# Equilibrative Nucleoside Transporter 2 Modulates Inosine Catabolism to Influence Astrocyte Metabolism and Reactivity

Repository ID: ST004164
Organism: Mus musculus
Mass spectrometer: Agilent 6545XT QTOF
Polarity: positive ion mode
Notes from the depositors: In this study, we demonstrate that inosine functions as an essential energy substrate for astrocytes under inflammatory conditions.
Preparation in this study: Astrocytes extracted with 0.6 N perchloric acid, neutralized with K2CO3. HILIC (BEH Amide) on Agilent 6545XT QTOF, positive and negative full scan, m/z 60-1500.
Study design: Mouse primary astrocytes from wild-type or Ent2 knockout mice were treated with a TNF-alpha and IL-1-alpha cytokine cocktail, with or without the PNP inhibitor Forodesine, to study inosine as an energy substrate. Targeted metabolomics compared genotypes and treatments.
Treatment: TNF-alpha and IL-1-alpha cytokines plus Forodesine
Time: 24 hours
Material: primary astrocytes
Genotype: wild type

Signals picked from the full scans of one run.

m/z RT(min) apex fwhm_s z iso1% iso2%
816.922 3.87 1.0e3 2 - - -
824.909 3.87 8.0e2 2 - - -
832.896 3.87 6.8e2 2 - - -
644.930 3.88 1.5e3 3 - - -
750.893 3.88 1.1e3 2 - - -
668.891 3.88 1.1e3 3 - - -
660.904 3.88 9.3e2 3 - - -
390.936 3.88 7.5e2 4 - - -
758.880 3.88 6.9e2 3 - - -
922.886 3.88 6.1e2 2 - - -
840.882 3.88 5.9e2 2 - - -
856.857 3.88 4.9e2 2 - - -
564.926 3.88 3.9e2 3 - - -
572.914 3.88 2.6e2 2 - - -
234.917 3.89 1.4e3 4 - - -
496.899 3.89 1.1e3 4 - - -
578.901 3.89 1.1e3 3 - - -
398.922 3.89 1.1e3 3 - - -
504.885 3.89 1.0e3 3 - - -
220.941 3.89 8.5e2 4 - - -
766.868 3.89 7.4e2 2 - - -
326.905 3.89 7.2e2 3 - - -
676.878 3.89 6.7e2 3 - - -
266.922 3.89 6.6e2 4 - - -
318.917 3.89 6.3e2 3 - - -
684.865 3.89 6.1e2 3 - - -
790.828 3.89 5.1e2 2 - - -
548.952 3.89 4.9e2 2 - - -
774.855 3.89 4.8e2 2 - - -
430.927 3.89 4.7e2 3 - - -
84.964 3.89 4.3e2 5 - - -
242.960 3.89 4.2e2 3 - - -
864.842 3.89 3.0e2 2 - - -
586.888 3.89 1.1e3 4 - - -
692.852 3.89 7.3e2 3 - - -
594.876 3.89 7.2e2 3 - - -
602.862 3.89 7.0e2 3 - - -
610.850 3.89 6.5e2 3 - - -
708.825 3.89 5.7e2 2 - - -
406.909 3.89 5.5e2 3 - - -
446.901 3.89 5.5e2 4 - - -
422.884 3.89 3.9e2 3 - - -
724.800 3.89 3.0e2 2 - - -
364.898 3.89 2.9e2 3 - - -
340.880 3.90 1.5e3 5 - - -
332.894 3.90 1.2e3 4 - - -
146.926 3.90 1.0e3 7 - - -
512.872 3.90 8.5e2 3 - - -
414.896 3.90 8.4e2 4 - - -
430.870 3.90 6.6e2 4 - - -
626.823 3.90 5.8e2 3 - - -
544.878 3.90 5.2e2 3 - - -
528.903 3.90 4.1e2 3 - - -
700.839 3.90 4.0e2 2 - - -
258.935 3.90 3.6e2 3 - - -
618.836 3.90 3.5e2 3 - - -
528.847 3.91 6.2e2 4 - - -
282.895 3.91 6.0e2 5 - - -
520.859 3.91 4.9e2 3 - - -
560.851 3.91 3.6e2 2 - - -
470.862 3.91 3.4e2 2 - - -
422.104 3.92 8.1e2 3 - - -
462.875 3.92 5.5e2 4 - - -
446.844 3.92 5.4e2 4 - - -
137.942 3.92 3.4e2 4 - - -
478.849 3.92 3.3e2 2 - - -
388.860 3.92 3.1e2 3 - - -
296.065 3.93 1.4e3 3 - - -
348.868 3.93 1.3e3 5 - - -
96.928 3.93 8.6e2 6 - - -
250.891 3.93 5.6e2 5 - - -
544.820 3.93 5.0e2 4 - - -
375.097 3.93 4.2e2 2 - - -
356.854 3.93 3.7e2 4 - - -
486.836 3.93 3.4e2 3 - - -
274.909 3.93 3.3e2 3 - - -
342.879 3.93 3.2e2 3 - - -
364.841 3.94 1.0e3 6 - - -
420.807 3.94 3.7e2 3 - - -
372.828 3.94 2.9e2 3 - - -
470.805 3.94 2.7e2 2 - - -
290.883 3.94 2.7e2 4 - - -
222.987 3.94 1.5e3 3 - - -
207.014 3.94 1.4e3 3 - - -
266.865 3.94 9.5e2 9 - - -
306.857 3.94 5.9e2 10 - - -
462.817 3.94 4.6e2 4 - - -
298.870 3.94 4.5e2 4 - - -
404.833 3.94 4.5e2 3 - - -
191.040 3.95 7.3e2 6 - - -
380.816 3.95 6.5e2 6 - - -
282.838 3.97 1.1e3 13 - - -
322.830 3.99 8.4e2 11 - - -
388.802 3.99 5.4e2 9 - - -
244.969 4.02 4.8e2 7 - - -
366.906 4.02 3.1e2 3 - - -
159.168 4.02 2.6e2 5 - - -
476.715 4.02 2.6e2 2 - - -
260.944 4.02 2.5e2 2 - - -
340.802 4.03 2.5e2 5 - - -
70.065 4.04 3.8e2 7 - - -
194.117 4.04 2.9e2 7 - - -
98.975 4.04 6.0e2 6 - - -
338.805 4.05 9.8e2 11 - - -
314.786 4.05 3.5e2 5 - - -
460.742 4.05 2.9e2 9 - - -
404.776 4.06 7.5e2 12 - - -
385.127 4.06 7.5e2 5 - - -
136.062 4.06 4.3e2 3 - - -
86.060 4.07 8.0e2 3 - - -
161.137 4.07 7.8e2 6 - - -
124.087 4.07 3.6e2 2 - - -
101.060 4.08 6.2e2 8 - - -
210.195 4.08 3.1e2 4 - - -
422.748 4.08 2.7e2 5 - - -
300.811 4.10 2.8e2 4 - - -
198.973 4.11 2.8e2 4 - - -
214.948 4.12 1.4e3 6 - - -
238.990 4.12 1.4e3 7 - - -
236.930 4.12 3.6e2 4 - - -
352.859 4.13 3.3e2 3 - - -
286.212 4.13 3.0e2 6 - - -
561.152 4.14 4.5e2 4 - - -
258.974 4.14 3.4e2 3 - - -
657.139 4.14 3.1e2 2 - - -
794.294 4.14 1.1e3 3 - - -
283.109 4.14 1.1e3 6 - - -
252.904 4.14 7.5e2 6 - - -
386.120 4.14 5.8e2 6 - - -
207.206 4.14 4.2e2 2 - - -
321.066 4.14 3.9e2 3 - - -
199.036 4.15 1.3e3 6 - - -
523.197 4.15 8.5e2 5 - - -
399.042 4.15 8.1e2 6 - - -
80.974 4.15 5.3e2 6 - - -
268.877 4.15 3.3e2 6 - - -
322.061 4.16 1.3e3 6 - - -
384.065 4.16 8.2e2 6 - - -
361.087 4.16 7.8e2 6 - - -
240.099 4.16 6.8e2 5 - - -
426.112 4.16 5.8e2 5 - - -
71.073 4.16 5.2e2 5 - - -
336.087 4.16 4.2e2 3 - - -
441.088 4.16 3.8e2 4 - - -
404.129 4.17 1.4e3 7 - - -
448.072 4.17 4.9e2 3 - - -
306.088 4.17 4.5e2 7 - - -
403.134 4.17 3.7e2 2 - - -
244.901 4.19 5.9e2 3 - - -
200.912 4.19 4.3e2 2 - - -
228.926 4.20 7.4e2 3 - - -
255.218 4.20 2.9e2 3 - - -
269.233 4.21 1.1e3 21 - - -
276.190 4.21 9.2e2 5 - - -
169.133 4.22 5.8e2 20 - - -
100.075 4.22 5.0e2 5 - - -
375.097 4.22 3.0e2 8 - - -
463.316 4.22 2.6e2 3 - - -
124.087 4.23 5.7e2 34 - - -
102.091 4.23 4.6e2 5 - - -
108.080 4.23 3.3e2 12 - - -
261.052 4.24 4.6e2 3 - - -
97.065 4.24 3.1e2 8 - - -
358.215 4.24 9.2e2 11 - - -
560.089 4.25 8.0e2 4 - - -
195.003 4.26 5.7e2 6 - - -
291.974 4.27 9.0e2 6 - - -
95.060 4.27 3.8e2 13 - - -
276.000 4.28 5.2e2 5 - - -
82.998 4.28 4.3e2 16 - - -
227.186 4.28 4.0e2 35 - - -
75.092 4.28 4.0e2 11 - - -
238.044 4.28 3.5e2 2 - - -
90.110 4.28 3.1e2 4 - - -
252.904 4.28 3.0e2 4 - - -
184.180 4.29 3.1e2 7 - - -
556.215 4.29 5.1e2 5 - - -
156.077 4.29 4.3e2 22 - - -
202.179 4.29 2.9e2 8 - - -
77.038 4.29 2.7e2 4 - - -
322.105 4.30 3.7e2 3 - - -
332.145 4.30 2.7e2 2 - - -
172.181 4.31 9.2e2 69 - - -
420.750 4.31 7.5e2 16 - - -
213.206 4.31 3.7e2 4 - - -
370.752 4.32 3.7e2 13 - - -
476.715 4.33 3.8e2 7 - - -
125.071 4.33 3.0e2 5 - - -
438.722 4.33 2.6e2 9 - - -
298.813 4.34 9.7e2 31 - - -
109.076 4.34 3.1e2 4 - - -
588.189 4.34 5.5e2 5 - - -
314.786 4.34 5.1e2 16 - - -
204.225 4.34 4.1e2 18 - - -
121.064 4.34 3.0e2 3 - - -
405.208 4.35 1.0e3 6 - - -
436.724 4.35 6.7e2 15 - - -
253.201 4.36 6.3e2 10 - - -
236.175 4.36 4.3e2 8 - - -
354.778 4.38 8.1e2 28 - - -
